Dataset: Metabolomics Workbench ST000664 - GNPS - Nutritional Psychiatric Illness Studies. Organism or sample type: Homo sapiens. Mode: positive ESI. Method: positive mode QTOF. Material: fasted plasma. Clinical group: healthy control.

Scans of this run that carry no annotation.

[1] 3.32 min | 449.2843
# M/Z|height
59.061|68
104.992|101
116.972|23
137.020|25
195.037|95
315.226|63
367.281|999
389.262|241
432.345|59
449.283|492

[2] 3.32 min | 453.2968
# M/Z|height
107.969|39
127.013|36
133.085|44
195.037|35
217.013|37
217.020|93
259.064|540
327.287|999
435.289|798
435.384|53

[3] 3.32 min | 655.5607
# M/Z|height
59.064|147
310.959|29
526.177|109
581.223|60
581.247|20
582.238|530
595.406|80
638.298|699
638.325|469
655.564|999

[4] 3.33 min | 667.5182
# M/Z|height
309.210|230
323.225|350
327.217|43
341.240|109
382.246|36
383.235|24
383.252|70
607.494|330
607.518|42
667.515|999

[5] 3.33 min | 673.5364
# M/Z|height
329.241|999
367.281|190
389.264|68
631.516|26
673.528|613

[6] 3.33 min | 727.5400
# M/Z|height
309.210|152
323.227|116
327.216|53
341.231|24
383.251|101
443.267|221
607.496|147
667.513|999
668.525|30
727.540|102

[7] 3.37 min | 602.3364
# M/Z|height
206.151|57
217.017|895
220.166|66
221.175|627
249.169|57
250.177|549
266.172|250
362.303|215
408.305|999
602.335|789

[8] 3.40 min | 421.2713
# M/Z|height
112.998|22
113.006|88
169.026|999
169.047|27
198.960|88
257.004|200
326.036|338
338.966|211

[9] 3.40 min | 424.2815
# M/Z|height
237.146|458
239.147|88
265.144|104
266.150|170
323.231|504
364.194|81
364.244|122
378.274|110
407.337|158
424.286|999

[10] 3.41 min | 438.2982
# M/Z|height
89.065|25
113.000|134
133.089|35
169.025|723
239.149|98
421.270|999
421.346|73
438.299|142

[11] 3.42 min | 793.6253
# M/Z|height
220.162|111
221.174|416
222.182|74
250.175|209
250.202|44
266.172|117
362.298|166
408.309|999
599.456|39
793.626|484

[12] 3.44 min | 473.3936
# M/Z|height
59.063|368
70.067|90
81.069|39
88.076|638
116.969|302
195.034|999
232.983|131
237.092|231
279.096|879
473.399|864

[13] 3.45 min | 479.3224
# M/Z|height
59.063|477
195.033|113
199.137|30
285.136|36
314.979|111
358.962|30
379.688|42
419.221|33
462.327|34
479.326|999

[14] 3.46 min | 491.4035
# M/Z|height
59.063|480
106.095|87
195.038|44
379.169|41
409.287|43
431.240|189
431.272|44
432.286|44
433.286|131
491.400|999

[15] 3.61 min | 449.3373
# M/Z|height
59.063|625
279.230|135
341.301|323
342.313|502
356.071|76
387.306|79
414.334|285
431.015|84
432.345|419
449.337|999

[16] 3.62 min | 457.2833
# M/Z|height
232.981|21
314.987|52
323.226|999
324.235|28
341.237|194
359.253|41
397.260|153
457.282|805

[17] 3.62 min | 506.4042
# M/Z|height
123.114|38
195.043|143
267.269|97
341.307|856
355.287|168
359.314|279
397.327|999
471.362|427
471.382|100
489.371|273

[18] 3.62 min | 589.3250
# M/Z|height
59.063|151
195.035|9
201.044|51
219.051|6
230.971|6
395.071|123
395.241|10
395.276|19
427.005|41
589.325|999

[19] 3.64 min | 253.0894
# M/Z|height
59.063|450
114.952|26
116.968|650
134.979|54
152.987|30
195.036|999
253.086|114

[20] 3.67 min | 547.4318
# M/Z|height
59.062|432
116.974|64
195.031|144
232.977|135
353.265|111
427.031|183
487.029|260
487.043|65
530.381|203
547.430|999

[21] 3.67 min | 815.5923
# M/Z|height
323.226|202
341.233|53
397.262|87
415.280|82
457.198|38
457.283|899
663.518|140
681.528|173
755.568|418
815.587|999

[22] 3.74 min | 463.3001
# M/Z|height
104.989|31
329.248|90
381.297|999
403.260|22
403.280|151
430.085|40
446.111|46

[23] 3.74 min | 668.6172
# M/Z|height
149.137|51
275.269|46
310.308|999
341.301|26

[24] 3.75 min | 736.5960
# M/Z|height
341.304|337
342.307|400
343.312|227
359.315|421
360.319|627
361.321|370
377.344|327
378.289|805
378.348|219
557.443|999

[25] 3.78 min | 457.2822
# M/Z|height
323.226|999
341.235|219
397.263|131
457.282|947

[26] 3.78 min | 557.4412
# M/Z|height
112.030|26
131.001|34
223.048|56
245.159|127
323.227|297
341.234|91
341.308|56
378.289|999
415.276|135
557.443|660

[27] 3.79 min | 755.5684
# M/Z|height
323.228|323
341.237|105
379.243|14
397.269|663
415.275|225
663.494|14
663.524|370
681.527|377
747.573|101
755.572|999

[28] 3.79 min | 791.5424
# M/Z|height
323.227|128
341.236|50
397.262|86
415.274|92
433.239|74
489.318|14
663.526|127
681.534|168
755.568|259
791.546|999

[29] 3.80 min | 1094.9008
# M/Z|height
341.308|41
359.311|51
376.337|57
377.349|46
378.288|248
557.442|999
557.951|36
736.597|298
915.740|40
915.769|41

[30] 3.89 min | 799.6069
# M/Z|height
175.046|39
184.074|46
217.018|56
399.294|97
411.048|80
441.253|73
441.305|999
665.553|205
721.565|33
739.591|663

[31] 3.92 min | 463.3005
# M/Z|height
104.993|96
137.020|20
195.034|32
223.058|22
329.240|85
381.296|999
403.282|223
430.094|27
463.301|313

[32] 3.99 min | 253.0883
# M/Z|height
59.063|395
88.938|26
116.968|668
134.979|54
152.989|36
195.037|999
253.090|74

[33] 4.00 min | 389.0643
# M/Z|height
116.968|281
134.979|39
195.036|999
371.054|195
389.061|76

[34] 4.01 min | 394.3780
# M/Z|height
59.063|999
59.084|22
150.030|22
195.121|73
232.984|57
293.007|52
377.315|33
394.377|367

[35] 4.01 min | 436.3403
# M/Z|height
149.023|999
167.035|283
206.155|334
242.289|264
249.203|713
278.211|812
293.163|217
294.200|351
390.349|251
391.283|544

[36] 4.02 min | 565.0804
# M/Z|height
116.968|25
184.075|27
195.035|280
310.999|77
329.009|195
371.054|999

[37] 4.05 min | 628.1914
# M/Z|height
223.064|185
267.002|110
281.051|223
341.021|184
355.072|999
371.100|922
429.086|112
445.120|225
611.175|93
628.191|340

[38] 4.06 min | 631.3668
# M/Z|height
59.061|214
226.066|182
253.092|179
268.004|169
356.072|407
357.067|293
358.070|230
372.095|260
374.103|426
631.375|999

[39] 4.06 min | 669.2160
# M/Z|height
59.063|652
633.190|110
669.207|999

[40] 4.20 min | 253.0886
# M/Z|height
59.063|355
88.938|20
114.951|28
116.968|531
134.979|55
152.988|42
195.036|999
253.090|159

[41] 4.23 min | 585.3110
# M/Z|height
89.063|24
116.968|68
195.036|999
357.821|24
371.234|24
429.370|26
525.269|29
567.412|50
585.318|179

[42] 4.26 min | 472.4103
# M/Z|height
59.062|472
338.240|96
356.244|38
412.273|43
413.261|43
470.858|13
472.406|999

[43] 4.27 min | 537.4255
# M/Z|height
59.063|125
195.033|39
281.048|96
281.065|28
282.046|47
337.220|41
403.281|45
477.315|117
477.334|36
537.429|999

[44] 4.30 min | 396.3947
# M/Z|height
59.063|999
71.087|59
101.060|71
113.133|53
149.024|708
249.074|65
261.148|92
379.210|429
379.360|54
396.393|757

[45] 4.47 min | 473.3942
# M/Z|height
59.063|967
116.967|73
195.036|277
237.081|97
279.091|146
390.965|29
393.213|42
413.283|28
414.264|30
473.395|999

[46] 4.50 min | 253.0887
# M/Z|height
59.063|454
116.968|655
134.979|61
152.989|30
195.036|999
253.089|107

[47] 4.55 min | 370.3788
# M/Z|height
59.063|999
293.013|117
312.324|185
325.322|123
325.333|25
327.060|74
352.333|51

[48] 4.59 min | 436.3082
# M/Z|height
98.977|34
374.274|81
376.289|617
392.287|12
394.304|145
436.307|999

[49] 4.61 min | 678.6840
# M/Z|height
304.309|78
321.316|115
322.319|103
323.323|129
338.345|455
339.346|999
340.347|988
341.094|113
341.351|300
678.684|966

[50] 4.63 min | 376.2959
# M/Z|height
81.071|21
109.104|22
256.968|57
267.267|100
274.975|23
341.263|19
341.306|492
359.315|278
374.275|33
376.294|999

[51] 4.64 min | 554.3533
# M/Z|height
217.018|999
360.322|49
371.100|32
554.349|268

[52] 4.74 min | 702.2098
# M/Z|height
223.062|222
267.002|136
281.054|176
297.084|125
341.016|341
355.067|641
371.101|617
429.091|449
445.119|477
702.212|999

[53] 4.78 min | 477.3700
# M/Z|height
59.062|483
221.133|33
436.321|62
445.381|47
454.325|48
460.295|192
477.367|999

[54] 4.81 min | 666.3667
# M/Z|height
335.176|22
433.155|28
453.122|30
509.184|109
565.247|88
621.309|986
666.366|999

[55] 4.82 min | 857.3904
# M/Z|height
116.967|20
195.035|200
237.083|999
597.485|37
672.501|21
857.381|516

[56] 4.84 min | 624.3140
# M/Z|height
281.118|24
337.177|31
455.128|41
456.132|44
510.188|32
511.191|111
512.192|172
567.256|42
568.258|120
624.319|999

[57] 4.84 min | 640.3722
# M/Z|height
223.051|28
336.181|34
454.124|43
455.128|50
510.188|127
511.191|232
566.250|50
567.253|222
622.314|55
623.315|999

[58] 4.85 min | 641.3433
# M/Z|height
455.128|28
456.132|24
510.185|26
511.190|107
512.194|130
567.252|34
568.255|138
623.317|62
624.319|999
641.343|158

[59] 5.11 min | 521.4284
# M/Z|height
59.064|363
195.030|87
195.041|16
445.359|49
445.374|25
503.365|26
504.292|105
521.432|999

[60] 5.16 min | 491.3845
# M/Z|height
59.063|687
117.037|23
195.035|104
317.105|47
456.346|59
456.366|187
491.384|999

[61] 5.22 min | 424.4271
# M/Z|height
59.062|774
89.060|19
149.027|60
239.140|41
239.148|20
239.155|56
407.337|119
424.423|999

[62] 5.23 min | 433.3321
# M/Z|height
57.073|88
71.087|177
85.103|255
127.150|181
141.161|76
149.024|350
275.160|185
289.180|109
307.198|65
433.327|999

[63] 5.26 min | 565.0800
# M/Z|height
116.968|33
195.035|234
268.945|48
310.997|53
329.010|149
353.041|35
371.054|999

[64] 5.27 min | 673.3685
# M/Z|height
184.073|157
184.079|999
204.144|496
548.026|542

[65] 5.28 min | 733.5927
# M/Z|height
184.073|305
675.543|999
733.592|170

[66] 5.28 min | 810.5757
# M/Z|height
184.073|151
752.521|999
792.578|21
810.587|305

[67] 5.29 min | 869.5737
# M/Z|height
184.073|259
575.497|31
675.545|999
697.518|30

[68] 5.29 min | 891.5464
# M/Z|height
514.456|31
638.453|227
697.525|999
891.551|302

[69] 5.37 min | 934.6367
# M/Z|height
471.239|74
527.302|132
581.239|76
637.301|117
675.353|69
693.364|163
731.417|104
749.427|257
805.489|84
934.642|999

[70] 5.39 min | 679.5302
# M/Z|height
59.063|29
125.000|20
184.073|999
185.077|173

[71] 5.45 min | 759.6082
# M/Z|height
184.074|302
701.558|999

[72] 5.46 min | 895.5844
# M/Z|height
184.073|148
701.556|999
895.586|177

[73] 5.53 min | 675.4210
# M/Z|height
125.001|20
184.073|999
657.542|31
675.422|595

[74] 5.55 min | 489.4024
# M/Z|height
59.063|179
195.039|76
237.077|15
237.097|37
429.040|29
431.347|152
489.406|999

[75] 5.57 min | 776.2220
# M/Z|height
184.073|218
281.051|149
341.016|162
355.070|410
371.100|396
429.090|179
445.118|224
503.109|134
741.197|149
776.232|999

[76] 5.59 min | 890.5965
# M/Z|height
327.289|56
613.518|999
873.548|145

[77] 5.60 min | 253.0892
# M/Z|height
59.063|467
88.938|28
114.952|24
116.969|693
134.979|67
152.990|31
195.038|999
253.092|70

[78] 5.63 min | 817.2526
# M/Z|height
59.062|83
184.072|67
758.559|61
758.589|36
759.553|76
759.582|46
799.536|19
800.554|43
801.493|43
817.254|999

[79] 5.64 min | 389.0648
# M/Z|height
116.968|292
134.979|41
152.987|26
195.036|999
329.010|22
371.055|192
389.066|50

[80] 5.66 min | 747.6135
# M/Z|height
124.996|30
184.073|588
689.554|999
729.593|42

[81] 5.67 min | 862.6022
# M/Z|height
184.071|109
804.549|999
862.605|151

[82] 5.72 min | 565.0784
# M/Z|height
116.969|23
195.036|232
268.950|28
310.996|42
329.007|106
353.044|27
371.053|999
565.083|97

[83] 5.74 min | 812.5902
# M/Z|height
184.073|136
754.537|999
812.590|253

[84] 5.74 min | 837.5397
# M/Z|height
184.074|142
569.460|86
577.515|787
652.533|82
693.447|129
696.512|88
752.520|999
778.541|59
779.534|934
793.517|58

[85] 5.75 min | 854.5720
# M/Z|height
184.073|130
577.517|972
837.546|121
854.569|999

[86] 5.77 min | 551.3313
# M/Z|height
327.079|239
379.422|70
383.139|462
439.203|999
495.248|57
495.269|601
551.326|989

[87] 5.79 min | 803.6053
# M/Z|height
146.980|79
184.073|999
220.176|64
311.259|61
609.392|81
619.470|232
620.472|680
730.535|139
743.460|80
744.459|719

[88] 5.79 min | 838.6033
# M/Z|height
184.073|153
753.533|35
780.549|999
838.602|169

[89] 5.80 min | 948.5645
# M/Z|height
184.074|81
754.534|999
948.572|180

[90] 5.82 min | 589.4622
# M/Z|height
59.063|173
201.041|45
244.202|7
395.076|152
487.075|10
529.373|32
554.435|11
589.461|999

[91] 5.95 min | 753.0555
# M/Z|height
184.073|373
542.494|123
619.470|135
619.500|29
666.480|279
703.571|672
704.581|45
725.555|999
743.456|169
753.054|128

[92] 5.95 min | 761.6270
# M/Z|height
184.073|282
703.573|999
761.622|107

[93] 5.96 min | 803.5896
# M/Z|height
146.981|47
184.071|78
598.485|85
619.467|140
620.471|999
743.477|56
744.465|995

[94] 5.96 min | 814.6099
# M/Z|height
184.073|170
342.309|22
627.529|21
628.541|39
629.537|205
756.551|999
781.554|36

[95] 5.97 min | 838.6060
# M/Z|height
184.073|127
780.551|999
838.605|128

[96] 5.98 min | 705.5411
# M/Z|height
125.000|37
184.073|999
185.076|454
186.078|206
687.569|68
703.320|26

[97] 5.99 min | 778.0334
# M/Z|height
184.073|697
185.075|99
595.463|129
719.462|114
726.571|34
727.553|68
756.551|938
757.504|91
757.555|999
758.556|601

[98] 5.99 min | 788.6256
# M/Z|height
184.073|297
603.532|143
647.504|112
730.535|54
770.627|13
780.551|335
788.623|999

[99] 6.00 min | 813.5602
# M/Z|height
341.304|60
342.309|40
627.535|116
628.534|999
755.549|23

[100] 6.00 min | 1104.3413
# M/Z|height
184.072|165
542.482|45
666.483|120
703.572|999
704.566|47
725.554|999
726.577|41
780.557|124
802.534|199
1104.336|348

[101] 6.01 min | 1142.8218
# M/Z|height
184.072|123
666.474|112
703.573|959
704.570|62
725.550|999
726.554|78
780.554|390
802.530|631
803.537|50
1142.818|528

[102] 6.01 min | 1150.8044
# M/Z|height
184.072|84
703.570|380
704.573|374
705.580|130
706.588|43
761.042|47
780.547|104
781.557|101
782.547|48
1150.807|999

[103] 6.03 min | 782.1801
# M/Z|height
86.098|21
125.000|42
184.073|999
185.076|197
186.077|40
780.056|32

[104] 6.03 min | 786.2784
# M/Z|height
184.073|999
185.076|188
186.079|172
726.560|271
727.465|123
756.555|176
757.559|172
769.560|92
780.548|265
781.556|273

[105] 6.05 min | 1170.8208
# M/Z|height
184.073|85
744.552|36
756.551|36
757.550|35
780.550|999
781.557|450
782.560|119
802.538|58
806.561|28
1170.824|93

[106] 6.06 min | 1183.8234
# M/Z|height
780.551|999
781.555|516
782.571|244
802.527|136
803.537|129
804.547|234
805.557|119
806.566|561
807.568|277
1183.820|442

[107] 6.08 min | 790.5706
# M/Z|height
184.073|163
369.352|705
404.387|250
607.470|31
731.458|31
780.553|39
781.557|37
782.566|55
783.572|31
790.568|999

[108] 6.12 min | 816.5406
# M/Z|height
184.074|170
185.076|32
631.556|27
633.480|24
757.489|35
757.560|142
758.557|999
804.562|32

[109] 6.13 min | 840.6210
# M/Z|height
184.074|134
781.550|25
782.567|999
840.613|199

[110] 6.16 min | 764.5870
# M/Z|height
184.073|285
339.289|48
623.502|613
706.536|999

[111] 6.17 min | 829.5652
# M/Z|height
146.982|5
184.073|28
624.506|11
645.482|20
646.488|127
769.477|11
770.480|142
771.570|14
829.554|999

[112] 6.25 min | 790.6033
# M/Z|height
184.073|252
369.352|42
732.551|999
756.546|36
757.553|33

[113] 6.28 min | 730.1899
# M/Z|height
124.998|32
184.074|999
185.076|86

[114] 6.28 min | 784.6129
# M/Z|height
125.000|33
184.073|999
185.076|373
186.078|154
782.059|61

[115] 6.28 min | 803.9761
# M/Z|height
184.073|507
185.076|54
621.484|23
745.477|21
782.567|883
783.571|999
784.573|308

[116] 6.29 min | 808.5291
# M/Z|height
86.097|23
125.000|50
184.073|999
185.076|429
186.078|171
805.977|98

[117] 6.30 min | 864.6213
# M/Z|height
184.073|110
806.568|999
864.620|142

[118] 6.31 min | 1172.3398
# M/Z|height
184.072|122
732.549|183
733.558|67
758.571|320
780.538|420
782.568|999
783.567|187
804.548|680
806.569|247
1172.340|548
